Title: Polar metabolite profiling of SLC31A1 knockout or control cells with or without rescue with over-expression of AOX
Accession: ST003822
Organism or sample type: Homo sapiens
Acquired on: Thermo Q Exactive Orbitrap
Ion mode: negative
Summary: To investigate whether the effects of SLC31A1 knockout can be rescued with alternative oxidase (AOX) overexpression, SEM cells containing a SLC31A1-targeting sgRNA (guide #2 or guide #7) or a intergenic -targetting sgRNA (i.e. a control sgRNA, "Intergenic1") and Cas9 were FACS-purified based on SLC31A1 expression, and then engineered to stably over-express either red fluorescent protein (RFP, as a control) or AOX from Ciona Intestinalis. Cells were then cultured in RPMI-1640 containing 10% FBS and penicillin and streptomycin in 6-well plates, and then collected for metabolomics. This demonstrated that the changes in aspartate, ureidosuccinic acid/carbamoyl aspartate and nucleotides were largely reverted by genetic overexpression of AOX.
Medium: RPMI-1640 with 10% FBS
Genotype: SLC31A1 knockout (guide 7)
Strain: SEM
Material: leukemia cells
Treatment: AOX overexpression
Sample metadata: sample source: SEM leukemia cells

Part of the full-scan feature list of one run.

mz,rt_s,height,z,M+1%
237.026,729,2.2e5,-,-
248.974,729,2.0e5,-,-
287.041,729,1.6e5,-,-
71.014,729,1.6e5,-,-
319.049,729,1.1e5,-,-
369.001,729,1.1e5,-,-
493.065,729,9.1e4,-,-
249.062,729,8.1e4,-,-
535.095,729,7.9e4,-,-
87.009,731,6.4e5,-,-
212.003,731,4.8e5,-,-
559.098,731,1.8e5,-,-
171.988,731,8.7e4,-,-
257.982,732,3.6e5,-,-
379.033,732,1.6e5,-,-
425.039,732,1.4e5,-,-
397.965,732,7.3e4,-,-
185.112,732,1.0e5,-,-
157.014,732,9.9e4,-,-
193.036,732,9.7e4,-,-
171.067,732,8.3e4,-,-
130.999,732,6.9e4,-,-
267.073,733,2.3e5,1,15
339.058,734,8.2e5,-,-
362.042,734,7.0e5,-,-
259.046,734,5.4e5,1,11
257.031,734,3.6e5,-,-
421.044,734,3.5e5,-,-
137.036,734,1.7e5,-,-
247.046,734,1.4e5,-,-
219.051,734,1.3e5,-,-
420.048,734,1.0e5,-,-
385.063,734,8.7e4,-,-
389.074,734,8.7e4,-,-
288.036,734,8.1e4,-,-
75.009,735,5.8e5,-,-
257.982,735,3.2e5,-,-
229.977,735,1.7e5,-,-
340.061,735,1.0e5,-,-
487.073,735,7.3e4,-,-
